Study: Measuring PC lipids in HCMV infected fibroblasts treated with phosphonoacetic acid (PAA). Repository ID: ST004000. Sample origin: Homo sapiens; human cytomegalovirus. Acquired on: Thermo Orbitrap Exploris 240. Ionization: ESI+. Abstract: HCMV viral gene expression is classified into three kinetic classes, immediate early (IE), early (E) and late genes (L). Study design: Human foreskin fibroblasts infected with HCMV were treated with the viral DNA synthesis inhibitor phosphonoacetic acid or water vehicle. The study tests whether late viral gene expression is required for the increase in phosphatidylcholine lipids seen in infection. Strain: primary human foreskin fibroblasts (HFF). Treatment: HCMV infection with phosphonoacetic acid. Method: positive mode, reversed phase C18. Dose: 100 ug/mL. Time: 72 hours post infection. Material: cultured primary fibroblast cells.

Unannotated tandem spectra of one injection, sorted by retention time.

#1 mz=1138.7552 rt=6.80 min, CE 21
strong (>30%): 563.2272 731.4146 1138.7549
medium (5-30%): 219.1743 619.2900 675.3522 729.2903 785.3533 787.4789 843.5399
weak (<5%): 415.1745 527.3006 564.2293 666.4836 676.3553 711.2784 725.5543 726.5589 732.4172 767.3411 841.4150 899.5994

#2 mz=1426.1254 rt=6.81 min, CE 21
strong (>30%): 666.4833 667.4872 725.5568 726.5602
medium (5-30%): 203.0851 542.4904 543.4954 1426.1210
weak (<5%): 148.1001 184.0731 249.0475 423.9672 727.5635

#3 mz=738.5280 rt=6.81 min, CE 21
strong (>30%): 597.4874 738.5212
medium (5-30%): 184.0735 311.2576 725.5544
weak (<5%): 542.4918 598.4912 666.4846

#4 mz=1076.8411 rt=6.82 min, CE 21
strong (>30%): 666.4826 725.5565
medium (5-30%): 542.4903 667.4857 726.5599 1076.8423
weak (<5%): 543.4937 727.5590

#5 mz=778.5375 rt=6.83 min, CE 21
strong (>30%): 184.0733 778.5289
medium (5-30%): 86.0964 146.9819 595.4690 719.4601
weak (<5%): 185.0763 186.0774 542.4882 543.4869 573.4830 666.4783 691.4211 725.5562 726.5563

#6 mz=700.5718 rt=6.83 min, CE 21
strong (>30%): 184.0732

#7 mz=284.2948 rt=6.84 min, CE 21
strong (>30%): 284.2945
weak (<5%): 202.0664

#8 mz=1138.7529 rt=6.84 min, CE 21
strong (>30%): 203.0858 542.4885 563.2266 564.2316 620.2914 666.4846 676.3568 725.5554 726.5582 730.2917 732.4160 733.4217
medium (5-30%): 184.0731 565.2322 621.2952 675.3535 677.3571 731.2921 731.4105 789.4875 844.5432 845.5413

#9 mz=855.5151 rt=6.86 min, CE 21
strong (>30%): 855.5091
medium (5-30%): 184.0733 444.2187 503.2917 761.5284 768.4573
weak (<5%): 104.1067 144.9351 290.0085 391.8297 406.3637 412.4969 433.8595 468.3154 506.7633 542.4898 645.7756 725.5590 809.5056

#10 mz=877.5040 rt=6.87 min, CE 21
strong (>30%): 542.4895 666.4830 682.4537 725.5554 741.5268 877.5000
medium (5-30%): 102.1278 146.9819 202.0961 357.9937 558.4576 577.5178 617.5493 702.9672 726.5570 740.5231
weak (<5%): 103.9933 130.0509 184.0735 440.3644 520.3726 731.9451

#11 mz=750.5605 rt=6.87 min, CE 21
strong (>30%): 88.1121 184.0733 750.5662
medium (5-30%): 565.5191 609.4910
weak (<5%): 96.0154 191.8410 226.1138 353.3832 409.9527 567.4379

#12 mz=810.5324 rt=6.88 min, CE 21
strong (>30%): 207.9981 666.4831 725.5562 810.5264
medium (5-30%): 184.0732 542.4892 603.5334 625.5168
weak (<5%): 86.0964 120.9661 146.9817 185.0768 259.1515 265.2537 569.4551 667.4906 669.4849 693.4448 723.4937 726.5601 742.5352 752.5210

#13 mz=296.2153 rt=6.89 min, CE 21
strong (>30%): 207.1856 296.2155
medium (5-30%): 125.1073
weak (<5%): 53.0582 82.9711

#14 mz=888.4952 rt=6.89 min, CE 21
strong (>30%): 569.4542 693.4453 752.5186 888.4952
medium (5-30%): 146.9819 547.4729 628.5358 629.5482 753.5268
weak (<5%): 184.0745 206.9035 224.0329 249.2837 342.9540 405.3543 534.4492 661.4232 666.4838 667.4915 725.5593 726.5641 822.7802

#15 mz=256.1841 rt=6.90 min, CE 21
strong (>30%): 256.1842
medium (5-30%): 194.0093

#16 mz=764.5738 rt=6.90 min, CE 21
strong (>30%): 102.1277 579.5250 623.5027
medium (5-30%): 184.0735 337.2739 577.5190 578.5224 624.5074
weak (<5%): 88.1120 95.0857 100.9902 109.1017 121.1014 146.9821 185.0772 307.8483 339.2896 488.2404 542.4875 542.9658 705.4489 725.5584

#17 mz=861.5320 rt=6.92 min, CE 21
strong (>30%): 542.4904 666.4830 725.5567 861.5347
medium (5-30%): 283.0190 726.5612
weak (<5%): 146.9819 667.4882

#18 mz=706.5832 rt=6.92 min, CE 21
strong (>30%): 184.0732

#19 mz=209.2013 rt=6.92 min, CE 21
strong (>30%): 209.2011
weak (<5%): 149.0233 167.0337

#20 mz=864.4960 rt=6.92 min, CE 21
strong (>30%): 669.4446 728.5187 864.4949
medium (5-30%): 146.9818 523.4722 545.4539
weak (<5%): 670.4484 729.5228

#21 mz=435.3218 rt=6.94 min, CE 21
strong (>30%): 435.3262
medium (5-30%): 70.9550 74.9776 182.7907 270.1625

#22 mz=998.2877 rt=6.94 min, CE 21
strong (>30%): 355.0699 371.1016 429.0881 666.4821 725.5563 726.5610 998.2894
medium (5-30%): 223.0636 281.0508 285.0102 299.0612 341.0173 359.0295 445.1204 478.3754 503.1079 542.4914 543.4924 667.4880 728.5212 956.6082 963.2525

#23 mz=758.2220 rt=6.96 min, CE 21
strong (>30%): 184.0733
medium (5-30%): 185.0770 758.2218
weak (<5%): 299.0613

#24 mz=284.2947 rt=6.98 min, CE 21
strong (>30%): 284.2946
weak (<5%): 203.0852

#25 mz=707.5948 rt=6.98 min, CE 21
strong (>30%): 184.0732
medium (5-30%): 185.0769

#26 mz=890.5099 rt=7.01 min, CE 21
strong (>30%): 571.4692 630.5530 695.4617 754.5352 890.5089
medium (5-30%): 146.9818 341.3052 549.4875 629.5499 755.5403
weak (<5%): 342.3077 548.5396 572.4728

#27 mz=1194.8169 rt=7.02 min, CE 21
strong (>30%): 563.2275 1194.8173
medium (5-30%): 219.1742 619.2903 675.3517 729.2896 731.4142 754.5364 785.3527 787.4789 841.4132 843.5407 899.5979
weak (<5%): 146.9819 471.2376 564.2287 676.3562 695.4603 711.2764 725.5527 732.4189 755.5360

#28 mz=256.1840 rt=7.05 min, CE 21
strong (>30%): 256.1842
medium (5-30%): 194.0092
weak (<5%): 88.0756

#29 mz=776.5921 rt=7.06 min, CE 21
strong (>30%): 591.5341
medium (5-30%): 184.0733
weak (<5%): 95.0855 109.1010 203.0850 577.5187 592.5366 635.5035

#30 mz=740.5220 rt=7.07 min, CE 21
strong (>30%): 599.5027 740.5175
medium (5-30%): 184.0733 311.2579 313.2736 600.5063
weak (<5%): 81.0699 95.0856 121.1012 146.9817 339.2895 557.5096 681.5076

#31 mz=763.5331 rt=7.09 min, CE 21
strong (>30%): 578.5220 623.5026
medium (5-30%): 164.0083 184.0733 577.5186 622.4879 720.4658
weak (<5%): 81.0699 95.0855 109.1011 120.9660 185.0768 239.2369 313.2730 579.5282

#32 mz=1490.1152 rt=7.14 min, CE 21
strong (>30%): 184.0733 1490.1156
medium (5-30%): 732.5538 758.5696
weak (<5%): 198.0890 759.5726 1198.8014

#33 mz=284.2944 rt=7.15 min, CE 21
strong (>30%): 284.2946
weak (<5%): 284.0561

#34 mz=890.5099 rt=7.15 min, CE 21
strong (>30%): 571.4692 695.4615 754.5353 890.5110
medium (5-30%): 146.9817 549.4875 755.5383
weak (<5%): 630.5526 631.5654 696.4650

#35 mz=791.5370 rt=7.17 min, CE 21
strong (>30%): 606.5535 650.5223 791.5463
medium (5-30%): 605.5499 649.5195
weak (<5%): 83.0861 95.0856 109.1013 184.0734 265.2536 339.2903 340.2932 607.5562 651.5259

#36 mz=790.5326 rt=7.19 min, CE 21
strong (>30%): 605.5498 649.5186 790.5443
weak (<5%): 95.0855 97.1012 109.1011 184.0730 265.2525 339.2888 606.5533 650.5210

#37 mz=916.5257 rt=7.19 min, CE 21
strong (>30%): 597.4849 721.4775 780.5511 916.5261
medium (5-30%): 146.9818 575.5033 781.5543
weak (<5%): 722.4812

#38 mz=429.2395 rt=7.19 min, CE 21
strong (>30%): 429.2399
medium (5-30%): 359.0279
weak (<5%): 51.9361 52.9202 80.0572 296.8796 326.9758 349.2516 374.2831

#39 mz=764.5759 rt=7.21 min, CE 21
strong (>30%): 102.1277 184.0733 623.5018 764.5687
medium (5-30%): 164.0083 579.5310 721.4774
weak (<5%): 120.9663 601.5207 623.5657 624.5051

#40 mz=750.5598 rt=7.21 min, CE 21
strong (>30%): 88.1121 750.5603
medium (5-30%): 184.0733
weak (<5%): 359.2581 663.4525

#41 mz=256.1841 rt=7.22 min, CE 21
strong (>30%): 256.1841
medium (5-30%): 194.0092
weak (<5%): 88.0757

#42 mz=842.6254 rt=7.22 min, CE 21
strong (>30%): 184.0733 842.6274
medium (5-30%): 657.5703

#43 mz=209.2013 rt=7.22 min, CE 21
strong (>30%): 209.2011
medium (5-30%): 149.0232
weak (<5%): 167.0335

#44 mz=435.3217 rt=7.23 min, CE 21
strong (>30%): 435.3260
medium (5-30%): 64.9998 102.0901 112.9203 216.8047

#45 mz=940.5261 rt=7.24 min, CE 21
strong (>30%): 621.4850 745.4771 804.5511 940.5310
medium (5-30%): 146.9820 599.5046 603.5380 746.4857 805.5577
weak (<5%): 122.0302 272.0813 283.0191 301.0630 450.3346 489.2384 505.0272 622.4873 636.5759 665.5117 780.5561 810.5070 851.1636

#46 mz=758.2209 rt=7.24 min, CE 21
strong (>30%): 184.0732

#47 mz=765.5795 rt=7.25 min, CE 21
strong (>30%): 102.1277 625.5184
medium (5-30%): 184.0733 339.2894 624.5043 765.5784
weak (<5%): 81.0700 95.0855 103.1310 109.1012 164.0085 203.0841 203.1794 580.5350 602.5230 722.4807

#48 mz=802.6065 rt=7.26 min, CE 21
strong (>30%): 164.0084 184.0733 407.2545 413.2664 505.2319 548.2747 617.5500 770.5077
medium (5-30%): 99.9463 102.1278 120.9663 235.0977 273.2567 282.9101 339.8536 350.9469 385.2760 386.2434 617.4904 618.5509 619.4678 727.4649

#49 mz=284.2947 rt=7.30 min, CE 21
strong (>30%): 284.2946
weak (<5%): 284.0564

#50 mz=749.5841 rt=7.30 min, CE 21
strong (>30%): 184.0733 749.5935
medium (5-30%): 88.1121 185.0768 186.0777 364.2608 365.2650 385.2735 386.2771 494.3239 495.3267
weak (<5%): 93.0698 390.2765 717.5613

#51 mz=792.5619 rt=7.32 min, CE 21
strong (>30%): 607.5564 651.5338 792.5587
medium (5-30%): 184.0733 605.5493 606.5534 652.5369
weak (<5%): 83.0861 95.0861 109.1011 265.2522 339.2888 609.4852 733.4791

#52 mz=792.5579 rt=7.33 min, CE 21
strong (>30%): 184.0733 607.5565 651.5341 792.5632
medium (5-30%): 605.5502 606.5535
weak (<5%): 95.0855 97.1007 109.1010 265.2533 609.4853 652.5381

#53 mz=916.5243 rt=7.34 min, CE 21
strong (>30%): 597.4851 721.4778 780.5513 916.5296
medium (5-30%): 146.9817 575.5002 781.5558 831.5727
weak (<5%): 314.1667 598.4892 648.5049 721.5560 722.4755

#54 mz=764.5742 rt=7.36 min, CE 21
strong (>30%): 102.1276 764.5797
weak (<5%): 184.0733 579.5303 607.3911 623.5008

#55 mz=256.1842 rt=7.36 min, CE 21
strong (>30%): 256.1842
medium (5-30%): 194.0093
weak (<5%): 88.0757

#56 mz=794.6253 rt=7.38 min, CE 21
strong (>30%): 184.0732
medium (5-30%): 146.9818 611.5002 735.4929
weak (<5%): 86.0964 589.5196 653.5423

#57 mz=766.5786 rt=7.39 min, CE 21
strong (>30%): 102.1277 184.0733 625.5186
medium (5-30%): 103.1310 341.3048 626.5220
weak (<5%): 81.0700 95.0855 104.1071 119.0855 203.0852 339.2894

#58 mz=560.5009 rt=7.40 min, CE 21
strong (>30%): 560.5005

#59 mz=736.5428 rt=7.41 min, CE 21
strong (>30%): 184.0733 736.5425
medium (5-30%): 185.0769 186.0775 495.2657 551.3272 607.3903 663.4531
weak (<5%): 203.0855

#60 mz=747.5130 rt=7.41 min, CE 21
strong (>30%): 184.0732
medium (5-30%): 185.0768 704.4703 747.5062
weak (<5%): 164.0084 606.4935
